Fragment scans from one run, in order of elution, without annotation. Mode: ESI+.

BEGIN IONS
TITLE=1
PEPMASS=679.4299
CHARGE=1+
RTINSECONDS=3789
511.2957 2
567.3209 26
621.9568 3
623.3760 100
624.0623 3
660.7137 7
661.6590 9
662.5704 2
END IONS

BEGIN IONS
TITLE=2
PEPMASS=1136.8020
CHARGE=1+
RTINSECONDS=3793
486.5567 29
500.5348 61
509.6195 31
628.7669 51
629.7869 41
630.8334 57
632.9297 29
646.9138 30
647.9183 79
648.8540 33
650.0757 41
776.8564 30
810.8169 42
853.1516 24
975.0873 67
1104.9551 35
1107.2892 65
1119.0889 100
END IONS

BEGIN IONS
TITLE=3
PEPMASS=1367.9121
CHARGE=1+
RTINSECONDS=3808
493.4804 27
573.5938 28
725.6901 23
730.7989 30
738.5046 26
745.6576 64
755.6340 23
764.9330 36
1052.2567 27
1058.2561 22
1076.6765 33
1082.4429 30
1239.1372 23
1266.2203 32
1315.5852 23
1324.2802 26
1335.1111 22
1350.2125 100
END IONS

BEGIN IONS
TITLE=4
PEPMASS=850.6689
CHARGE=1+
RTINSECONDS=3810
184.0131 81
551.6166 3
667.6879 7
709.7002 100
710.7197 2
763.5649 4
790.7588 51
791.7201 100
792.6567 5
832.8569 5
END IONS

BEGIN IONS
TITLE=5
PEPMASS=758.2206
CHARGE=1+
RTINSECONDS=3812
149.0446 63
167.0552 17
184.0730 32
221.0838 39
225.0424 31
239.0944 23
281.0508 63
285.0092 14
299.0613 100
326.9651 5
341.0173 39
344.9756 20
355.0693 45
359.0280 75
415.0359 54
429.0881 18
475.0026 7
503.1059 5
END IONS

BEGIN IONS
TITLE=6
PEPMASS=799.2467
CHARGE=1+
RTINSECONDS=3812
184.0548 56
185.0412 3
547.4158 4
548.6151 2
659.7157 100
660.4860 4
740.6317 8
741.6447 14
756.5929 4
757.7521 13
763.7466 2
781.8344 17
782.8710 10
END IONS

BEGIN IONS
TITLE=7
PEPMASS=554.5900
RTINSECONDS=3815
145.1487 5
173.1001 22
201.1230 90
203.2233 4
219.1982 7
243.2811 5
255.3190 7
309.3645 5
311.3524 4
479.6725 8
498.5915 3
499.4235 4
501.6602 11
518.8453 4
519.6666 38
535.7519 14
536.6973 45
537.6512 100
END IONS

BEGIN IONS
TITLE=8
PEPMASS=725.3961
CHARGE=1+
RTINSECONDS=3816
333.3496 26
340.0186 23
351.3271 100
361.3546 3
364.2840 10
365.3365 3
594.7629 4
627.5916 2
666.7161 4
669.6755 8
681.7399 2
706.7217 14
708.2334 84
END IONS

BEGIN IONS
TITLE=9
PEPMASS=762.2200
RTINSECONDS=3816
149.0446 10
184.0729 100
185.0765 10
221.0840 4
225.0424 3
281.0504 5
283.0478 7
299.0612 10
300.0616 6
301.0583 12
302.0586 3
343.0152 4
357.0671 6
359.0307 3
361.0254 8
417.0339 7
419.0321 4
431.0858 4
END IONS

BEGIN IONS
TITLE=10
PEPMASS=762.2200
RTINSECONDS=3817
184.0648 80
281.0231 53
282.0508 42
283.0376 82
284.0045 28
285.0239 17
343.0548 15
357.1843 16
429.0908 14
430.1356 20
431.1308 59
432.1279 34
433.0914 33
504.2127 20
505.1802 87
506.1656 60
507.1464 100
745.1985 11
END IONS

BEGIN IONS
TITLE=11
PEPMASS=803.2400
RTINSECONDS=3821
184.0502 100
185.0968 12
679.7220 2
680.6139 3
743.8741 3
744.6707 3
759.4148 5
760.5675 4
784.7930 33
785.8341 16
END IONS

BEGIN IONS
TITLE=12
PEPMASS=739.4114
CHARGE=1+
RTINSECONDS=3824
340.0167 19
347.3882 30
365.3584 100
366.1599 3
370.4410 43
378.3955 2
379.4029 3
608.7783 19
614.8406 2
615.7402 2
683.6754 6
720.8469 8
722.2444 81
722.9882 3
END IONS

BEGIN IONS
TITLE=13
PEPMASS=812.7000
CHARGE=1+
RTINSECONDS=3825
184.0317 42
208.0293 5
511.4502 2
605.6292 9
627.6066 54
628.8676 3
629.6843 9
632.7576 17
650.7895 4
671.8070 12
714.6965 3
725.6671 13
752.7252 8
753.6899 88
756.6902 7
769.6089 2
794.7947 100
796.0210 2
END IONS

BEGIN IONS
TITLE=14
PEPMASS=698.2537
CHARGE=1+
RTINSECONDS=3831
147.0652 4
149.0445 68
167.0551 19
207.0316 7
209.0110 4
221.0837 100
225.0423 90
227.0215 4
239.0942 64
281.0505 33
295.1025 37
299.0612 56
311.2939 8
312.2971 6
313.1131 7
355.0691 11
359.0281 3
369.1211 14
END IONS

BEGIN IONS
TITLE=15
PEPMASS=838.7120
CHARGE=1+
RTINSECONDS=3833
124.9995 5
146.9813 11
184.0727 100
185.0762 4
655.6205 4
END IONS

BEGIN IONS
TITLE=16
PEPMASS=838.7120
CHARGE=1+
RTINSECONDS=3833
183.9978 18
653.6353 43
655.7230 11
658.8602 9
697.7883 17
761.6014 11
773.7616 2
778.7778 5
779.7202 100
780.5134 4
791.6478 17
803.8920 3
819.8875 2
820.8497 38
821.8236 3
END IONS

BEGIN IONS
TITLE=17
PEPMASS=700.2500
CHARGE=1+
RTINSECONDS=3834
149.0444 75
167.0549 24
221.0835 100
222.0840 24
223.0798 30
225.0422 93
226.0421 22
227.0381 27
239.0940 63
240.0946 18
241.0906 18
281.0505 25
295.1022 35
297.0999 21
299.0608 42
300.0613 17
301.0581 23
371.1188 15
END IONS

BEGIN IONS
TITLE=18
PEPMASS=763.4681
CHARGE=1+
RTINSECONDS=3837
109.1012 2
149.0439 3
184.0725 100
185.0759 22
186.0769 11
301.0573 3
640.5981 14
END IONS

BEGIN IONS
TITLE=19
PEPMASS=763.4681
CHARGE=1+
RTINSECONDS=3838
184.0235 73
184.9879 20
186.0325 4
283.0797 4
321.9803 24
378.3491 4
389.4374 17
390.4540 44
407.4548 41
408.4643 100
507.3933 7
509.2657 4
579.6292 9
623.5948 13
640.7244 24
745.8273 16
746.9158 31
747.5803 41
END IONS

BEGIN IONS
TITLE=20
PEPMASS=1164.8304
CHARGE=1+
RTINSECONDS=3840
421.4340 11
472.4626 14
534.5012 14
540.5092 10
544.5315 10
556.1140 24
560.4678 16
562.4590 13
582.6785 13
590.6156 14
849.0109 11
981.2064 11
1105.0823 15
1117.3475 13
1129.8629 11
1134.8890 14
1147.1797 81
1164.8315 100
END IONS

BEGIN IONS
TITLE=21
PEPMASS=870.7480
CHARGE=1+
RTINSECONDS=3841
124.9995 7
184.0728 100
185.0765 15
186.0771 6
252.2675 3
264.2680 29
282.2785 3
END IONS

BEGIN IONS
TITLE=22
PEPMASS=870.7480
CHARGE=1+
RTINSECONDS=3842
183.9733 2
632.7193 15
650.7036 10
685.6897 4
794.7792 100
811.0449 2
811.9165 9
812.7705 49
813.4358 3
852.9319 7
END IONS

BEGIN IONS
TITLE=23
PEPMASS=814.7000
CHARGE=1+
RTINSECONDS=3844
184.0401 100
184.9388 14
629.7565 22
633.8596 5
634.8353 8
673.6951 15
796.8060 89
END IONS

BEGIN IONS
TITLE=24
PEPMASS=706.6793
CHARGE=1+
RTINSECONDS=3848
184.0901 99
185.1144 6
453.4122 4
520.7635 5
521.6687 5
565.7017 31
579.5080 67
580.4826 67
630.8647 38
646.2546 7
647.0299 8
648.7146 100
670.7502 5
671.7410 10
674.8699 6
687.8656 32
688.8223 66
689.7388 43
END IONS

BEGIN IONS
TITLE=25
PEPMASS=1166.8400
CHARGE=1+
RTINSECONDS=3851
540.6211 38
556.4902 21
589.5203 21
603.5829 21
653.6727 36
660.6802 31
680.9848 21
885.1548 22
980.0750 24
1034.6885 22
1037.3339 22
1091.2935 23
1106.2764 24
1135.2423 21
1137.1359 21
1148.5212 37
1149.1775 100
1150.1141 41
END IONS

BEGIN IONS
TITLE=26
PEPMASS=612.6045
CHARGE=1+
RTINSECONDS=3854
247.2909 18
283.2581 4
355.1301 34
356.1922 28
357.1463 54
366.4409 77
373.3166 8
554.7566 4
576.8153 5
577.8157 5
579.3359 5
593.7660 35
594.7611 100
595.6990 28
END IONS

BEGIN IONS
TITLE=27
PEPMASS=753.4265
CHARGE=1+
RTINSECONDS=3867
340.0719 21
361.4094 34
379.3859 100
380.2160 2
392.4344 3
393.3678 3
697.7189 9
734.9901 6
736.3181 54
END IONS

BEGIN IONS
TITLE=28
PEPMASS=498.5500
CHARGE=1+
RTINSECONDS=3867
268.4340 12
269.4513 15
297.4939 14
479.7930 100
END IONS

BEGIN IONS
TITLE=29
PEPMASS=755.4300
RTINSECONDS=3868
340.0354 14
341.0355 6
342.0389 18
361.4325 31
363.3979 25
379.3940 100
380.4368 52
381.4385 78
614.7550 15
624.7906 17
695.5776 12
696.6881 6
697.7772 5
698.7383 23
699.7310 9
736.7808 17
737.9005 57
738.5176 74
END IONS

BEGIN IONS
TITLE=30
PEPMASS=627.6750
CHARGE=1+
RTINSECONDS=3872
132.1379 20
496.5438 100
627.6799 3
END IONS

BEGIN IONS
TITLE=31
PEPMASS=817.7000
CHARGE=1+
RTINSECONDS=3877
184.0233 100
184.9895 26
185.9997 8
799.7633 35
END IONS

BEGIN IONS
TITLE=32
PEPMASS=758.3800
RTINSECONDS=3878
149.0444 5
184.0727 100
221.0834 4
225.0420 3
239.0939 2
281.0504 7
299.0609 11
339.2885 8
341.0165 3
355.0688 5
359.0274 6
367.3189 2
415.0353 6
429.0876 3
758.3811 53
END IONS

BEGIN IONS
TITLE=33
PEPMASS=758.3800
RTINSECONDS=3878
184.0359 74
281.0457 80
299.0432 4
339.4034 12
341.0413 13
355.0687 13
367.4162 5
382.4489 6
392.3485 18
415.1009 8
420.3536 49
429.1497 52
503.1509 100
617.7840 4
700.7874 4
739.8601 23
740.7671 36
741.6373 10
END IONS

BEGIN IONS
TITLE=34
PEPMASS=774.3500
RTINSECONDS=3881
184.0402 100
185.0255 4
390.2823 4
632.7570 7
633.7013 31
731.6388 2
755.8488 8
756.8037 15
END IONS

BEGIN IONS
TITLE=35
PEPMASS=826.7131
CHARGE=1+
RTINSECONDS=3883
184.0233 55
184.9572 4
525.5883 2
641.7584 4
646.7808 7
664.8514 2
685.7318 100
686.6053 2
766.7502 6
767.6689 37
770.6881 4
783.7130 14
797.6232 4
807.9243 3
808.8358 50
809.7942 5
END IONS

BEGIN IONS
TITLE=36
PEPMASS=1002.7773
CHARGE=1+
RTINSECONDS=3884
97.8669 5
184.0720 19
224.9787 17
229.8546 5
233.0223 5
260.2724 6
265.9895 15
266.9884 100
309.2754 5
327.0327 5
506.5977 5
549.0693 5
663.5607 5
719.3710 5
733.9312 5
776.7973 5
864.1862 5
907.3311 6
END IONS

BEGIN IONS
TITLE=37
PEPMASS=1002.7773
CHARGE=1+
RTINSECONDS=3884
550.4542 3
603.6479 6
629.8029 8
642.8052 3
660.9222 27
661.7955 3
678.7292 7
873.8093 3
921.9376 3
927.1501 4
929.0059 3
943.1598 8
944.2880 9
945.0812 11
967.7759 5
970.8984 5
985.0300 100
986.0663 9
END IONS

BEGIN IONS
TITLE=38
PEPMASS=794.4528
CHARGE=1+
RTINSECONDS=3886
184.0727 31
252.2678 12
264.2679 100
282.2783 11
368.3872 2
616.6378 4
632.6310 3
END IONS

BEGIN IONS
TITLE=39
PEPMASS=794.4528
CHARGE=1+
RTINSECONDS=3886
184.0687 5
264.2883 43
368.4517 3
602.7821 4
614.7295 100
616.7737 13
632.7291 28
653.7534 8
670.7129 3
735.7173 2
776.8538 3
END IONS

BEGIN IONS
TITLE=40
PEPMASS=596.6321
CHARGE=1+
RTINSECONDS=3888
577.7719 44
578.7941 100
579.7431 23
END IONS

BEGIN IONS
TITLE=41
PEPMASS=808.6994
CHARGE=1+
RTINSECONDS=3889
184.0729 31
250.2524 2
252.2680 13
264.2681 100
265.2715 8
266.2835 10
278.2834 79
279.2870 6
282.2785 12
292.2995 3
296.2940 9
382.4034 2
616.6379 2
628.6376 3
630.6537 7
646.6482 4
END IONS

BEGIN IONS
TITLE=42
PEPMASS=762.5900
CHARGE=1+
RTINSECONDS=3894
184.0390 100
184.9976 10
186.0572 3
577.6171 10
743.8395 3
744.8202 9
745.7434 2
END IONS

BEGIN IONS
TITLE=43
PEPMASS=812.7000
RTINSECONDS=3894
184.0065 77
185.0421 5
207.9620 15
605.6389 18
627.6407 100
629.6534 4
632.7986 5
671.6935 34
714.6747 13
725.5750 24
731.6571 8
753.0204 14
753.6890 55
754.6656 4
756.7212 5
763.8090 6
780.7102 5
794.7616 39
END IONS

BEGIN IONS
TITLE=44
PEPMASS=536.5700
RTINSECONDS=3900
281.1439 17
501.6609 3
503.2011 29
517.7076 3
519.2019 100
END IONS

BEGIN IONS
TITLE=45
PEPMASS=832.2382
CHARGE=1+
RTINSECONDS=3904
149.0445 51
167.0551 14
184.0728 60
221.0836 50
225.0423 26
239.0942 30
281.0505 36
285.0090 33
299.0611 60
300.0613 19
341.0170 16
344.9755 12
355.0690 100
356.0696 50
359.0277 32
360.0281 14
415.0354 22
416.0360 13
END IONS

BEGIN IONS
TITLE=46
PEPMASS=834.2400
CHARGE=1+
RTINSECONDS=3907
149.0447 66
167.0552 19
184.0730 46
221.0839 60
225.0426 34
239.0944 37
281.0508 39
285.0092 38
299.0614 68
300.0619 26
301.0585 27
355.0694 100
356.0699 57
357.0672 67
359.0280 30
361.0255 20
415.0359 19
417.0341 22
END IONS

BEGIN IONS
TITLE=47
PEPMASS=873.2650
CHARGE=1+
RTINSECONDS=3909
184.1203 7
617.3586 11
687.8846 23
688.6891 9
746.3717 7
784.9233 9
799.8854 9
811.9814 9
813.1473 8
813.8368 100
814.8070 55
815.7207 6
817.6259 9
836.9753 7
838.1350 10
850.5404 9
854.9486 50
855.9281 40
END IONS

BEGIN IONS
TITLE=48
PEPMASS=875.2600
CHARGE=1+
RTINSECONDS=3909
184.1256 22
564.7874 19
601.6610 19
689.7992 25
690.7668 27
733.7084 93
734.7350 47
762.7101 11
798.8203 12
815.7461 95
816.9043 52
828.0194 11
831.6844 100
832.8175 44
843.2336 21
852.8868 11
857.0852 44
857.9083 45
END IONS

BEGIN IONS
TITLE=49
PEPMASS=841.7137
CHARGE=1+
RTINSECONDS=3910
184.0632 100
656.5998 7
700.8591 2
764.6973 2
781.7709 17
782.7594 23
783.9059 3
822.9369 2
823.8640 48
END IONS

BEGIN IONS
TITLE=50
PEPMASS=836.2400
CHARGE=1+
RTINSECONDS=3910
149.0444 58
184.0727 72
221.0835 48
223.0799 26
239.0941 34
281.0502 24
283.0472 28
287.0056 24
299.0610 38
300.0616 28
301.0580 41
355.0689 56
356.0694 52
357.0665 100
358.0671 37
361.0249 28
417.0334 24
652.5978 36
END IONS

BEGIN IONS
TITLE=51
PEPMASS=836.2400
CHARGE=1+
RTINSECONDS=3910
267.0308 9
268.9906 9
281.0818 15
282.0833 12
283.0738 20
284.0370 8
355.0994 56
356.1187 55
357.1067 100
358.0879 40
359.1108 34
431.1568 13
505.1949 18
506.2503 11
507.1614 13
776.7457 36
777.7184 19
819.1799 19
END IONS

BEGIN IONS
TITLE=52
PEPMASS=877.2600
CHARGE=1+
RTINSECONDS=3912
184.1182 100
185.0254 11
595.6484 5
629.1694 4
694.6237 12
735.8346 70
736.8292 48
816.9603 6
817.8558 21
818.6859 25
827.8336 6
833.7592 23
834.7238 14
839.1257 5
841.1195 6
845.8771 5
858.9109 16
859.9415 38
END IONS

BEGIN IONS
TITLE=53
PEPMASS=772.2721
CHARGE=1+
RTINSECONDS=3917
147.0651 4
149.0446 58
167.0551 18
184.0729 52
207.0318 6
209.0111 4
221.0838 100
225.0424 80
227.0216 4
239.0943 67
281.0506 32
285.0090 3
295.1025 34
299.0612 50
313.1131 6
355.0691 13
359.0283 3
369.1210 14
END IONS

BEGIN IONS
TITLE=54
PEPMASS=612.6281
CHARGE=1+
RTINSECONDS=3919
191.1189 7
262.2331 37
264.2667 22
283.2509 6
355.0927 61
356.0851 40
357.0852 100
358.0591 5
370.9725 4
373.1821 6
547.6672 9
554.6548 5
559.6441 7
577.7389 10
579.1391 10
593.7451 7
594.8465 44
595.7639 11
END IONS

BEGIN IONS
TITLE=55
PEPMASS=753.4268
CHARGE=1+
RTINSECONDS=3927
340.0041 20
361.4293 36
379.4164 100
392.3903 8
393.3345 7
622.8105 5
696.6876 10
697.7234 10
734.2030 2
735.2504 11
736.3176 60
END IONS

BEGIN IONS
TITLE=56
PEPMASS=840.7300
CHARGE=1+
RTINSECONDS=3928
124.9996 3
146.9812 10
184.0726 100
185.0761 6
635.6498 2
656.6206 7
657.6307 31
775.5427 2
780.6141 2
781.6221 17
END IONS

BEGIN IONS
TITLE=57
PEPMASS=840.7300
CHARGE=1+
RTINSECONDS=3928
184.1181 7
655.7166 32
657.8082 4
660.7654 9
678.7969 2
699.8063 8
763.6090 4
780.8326 15
781.7445 100
782.8541 2
793.7030 6
797.4966 3
805.8867 2
822.8870 63
823.8461 5
END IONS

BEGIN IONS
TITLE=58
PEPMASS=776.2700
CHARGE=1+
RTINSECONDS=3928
184.0446 91
207.0201 12
221.1052 32
222.0721 24
223.1136 28
295.1052 28
296.1871 25
297.1560 41
298.2078 13
369.1613 22
370.1664 26
371.1699 59
372.1662 30
373.1650 18
392.3528 34
591.7333 16
757.8544 20
759.1324 100
END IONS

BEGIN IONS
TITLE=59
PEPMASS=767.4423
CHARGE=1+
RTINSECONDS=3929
340.0179 17
375.4370 35
393.4552 100
394.0632 3
586.7242 4
587.7639 2
625.5773 6
626.6536 24
636.8856 4
650.8939 4
693.6992 5
707.5746 4
708.7136 3
710.6594 6
711.6727 22
748.9521 9
749.9032 41
750.6055 33
END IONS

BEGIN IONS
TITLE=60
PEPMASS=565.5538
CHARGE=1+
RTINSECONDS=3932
155.1111 10
169.0829 10
183.2379 13
197.2419 11
239.2779 9
253.1815 24
281.2815 51
282.3057 12
291.3134 19
297.3112 24
299.3218 19
309.3672 100
327.3692 21
536.6635 50
537.6826 46
546.6647 31
547.6417 66
548.5651 11
END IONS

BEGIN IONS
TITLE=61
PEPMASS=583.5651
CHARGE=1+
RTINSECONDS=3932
191.0606 5
229.1705 6
284.3435 3
298.3233 3
301.3668 3
309.3283 3
313.3066 13
457.3690 3
519.7280 3
524.6174 3
527.4653 16
528.3563 3
536.7233 4
547.7177 3
548.6822 15
564.7136 14
565.6768 100
566.5969 30
END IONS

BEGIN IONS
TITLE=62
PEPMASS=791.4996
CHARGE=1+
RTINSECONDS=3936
95.0854 4
97.1011 3
109.1010 3
111.1168 2
123.1166 3
124.9994 2
184.0728 100
185.0762 15
186.0770 9
262.2527 3
264.2681 6
322.0127 6
560.6106 2
651.5293 4
668.6295 11
END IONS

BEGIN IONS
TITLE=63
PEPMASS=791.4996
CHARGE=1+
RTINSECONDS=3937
184.0760 30
322.0180 42
323.1147 8
417.5140 28
418.5086 99
520.8086 8
560.7241 10
605.7037 6
606.7267 13
607.7018 66
612.7073 22
651.6833 100
668.8872 57
749.6915 8
760.7992 8
773.8599 25
774.8651 67
775.6052 72
END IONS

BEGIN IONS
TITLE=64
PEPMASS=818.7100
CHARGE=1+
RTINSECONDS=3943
184.0351 100
185.0277 21
186.0724 8
311.3507 6
633.7090 4
677.7737 13
759.7432 2
800.1259 3
800.8802 29
801.8799 3
END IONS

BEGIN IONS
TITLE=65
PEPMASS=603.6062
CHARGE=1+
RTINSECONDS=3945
252.2637 27
253.2523 13
337.3424 8
351.3708 9
379.4228 9
393.4233 11
407.4048 11
421.4633 12
435.4542 12
449.4819 13
463.4986 14
477.5417 14
491.5396 10
505.5096 11
519.5903 14
547.6284 8
567.7009 10
585.7042 100
END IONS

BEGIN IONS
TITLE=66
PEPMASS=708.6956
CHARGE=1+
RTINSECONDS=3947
183.9451 11
407.4984 9
409.3745 48
411.4576 15
581.5048 10
582.5857 9
603.6743 28
621.7816 24
632.8082 45
650.7024 100
651.6252 22
652.5933 37
663.6630 15
672.8276 9
673.8081 22
689.8794 22
690.8448 73
691.7264 84
END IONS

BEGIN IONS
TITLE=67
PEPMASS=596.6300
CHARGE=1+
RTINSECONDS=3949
201.0941 20
239.2309 10
240.2549 9
267.2500 30
268.2645 30
269.2386 10
295.3086 27
296.3128 43
297.3036 19
324.3442 26
325.3789 11
328.3896 10
543.7450 10
560.7098 9
561.6687 25
577.7512 18
578.7587 70
579.7194 100
END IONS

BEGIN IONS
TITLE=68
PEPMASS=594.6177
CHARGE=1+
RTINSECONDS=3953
239.2446 34
267.2843 86
272.3085 6
295.3175 100
296.0562 4
300.3246 13
309.3615 13
310.3454 11
323.3660 60
324.3206 3
327.3499 4
328.3759 19
356.4114 12
481.5775 2
559.7448 3
575.7325 3
576.7275 22
577.6783 10
END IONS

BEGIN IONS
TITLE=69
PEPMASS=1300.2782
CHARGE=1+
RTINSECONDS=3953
673.7991 27
674.6479 32
675.6752 23
676.7916 25
689.5846 32
697.6255 37
716.0042 34
723.6653 27
886.0537 32
1071.9747 32
1176.2695 23
1187.8905 25
1222.4064 23
1240.6565 55
1242.1549 48
1273.5637 22
1282.1743 100
1283.1638 34
END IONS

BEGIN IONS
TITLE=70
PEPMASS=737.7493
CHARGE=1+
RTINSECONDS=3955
106.8917 9
106.9082 6
123.1164 9
135.0780 7
184.0726 100
185.0763 39
186.0766 28
217.1185 10
267.2805 6
338.2718 8
367.1541 7
407.4862 7
444.3611 7
448.8339 7
625.4717 18
632.6194 9
681.5366 45
704.6553 8
END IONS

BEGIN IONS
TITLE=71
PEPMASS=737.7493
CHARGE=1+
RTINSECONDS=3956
184.0389 5
413.3346 6
453.4484 6
625.6794 8
632.6902 9
639.6928 5
650.8204 12
661.8912 5
675.0723 5
677.8129 9
679.7603 20
681.6304 60
682.6146 7
701.7761 12
702.7469 44
709.8044 7
719.7346 100
720.7329 43
END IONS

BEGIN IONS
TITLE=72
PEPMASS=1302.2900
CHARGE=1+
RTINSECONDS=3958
616.6960 26
653.5598 29
665.3124 21
667.6638 19
668.5796 24
674.5187 20
675.7732 18
678.8024 21
692.7308 21
693.8144 23
695.7589 27
699.7461 39
862.7664 18
1060.1501 20
1142.2517 19
1266.3619 22
1284.4180 100
1285.2513 65
END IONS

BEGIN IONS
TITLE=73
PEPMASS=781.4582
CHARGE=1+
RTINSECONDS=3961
340.0091 17
389.4438 43
407.4294 100
408.0570 2
725.6709 3
762.9858 4
764.3243 40
END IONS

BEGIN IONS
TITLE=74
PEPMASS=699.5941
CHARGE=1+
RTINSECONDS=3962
269.3039 5
357.3094 44
375.3340 15
385.4428 3
429.3735 100
430.0353 3
447.3557 3
681.6827 52
END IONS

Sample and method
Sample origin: Homo sapiens
Mass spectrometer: LTQ Orbitrap Velos
Time: 24 h
Treatment: icMERS-CoV infection
Method: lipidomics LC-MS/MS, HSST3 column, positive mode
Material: primary lung fibroblasts
Project: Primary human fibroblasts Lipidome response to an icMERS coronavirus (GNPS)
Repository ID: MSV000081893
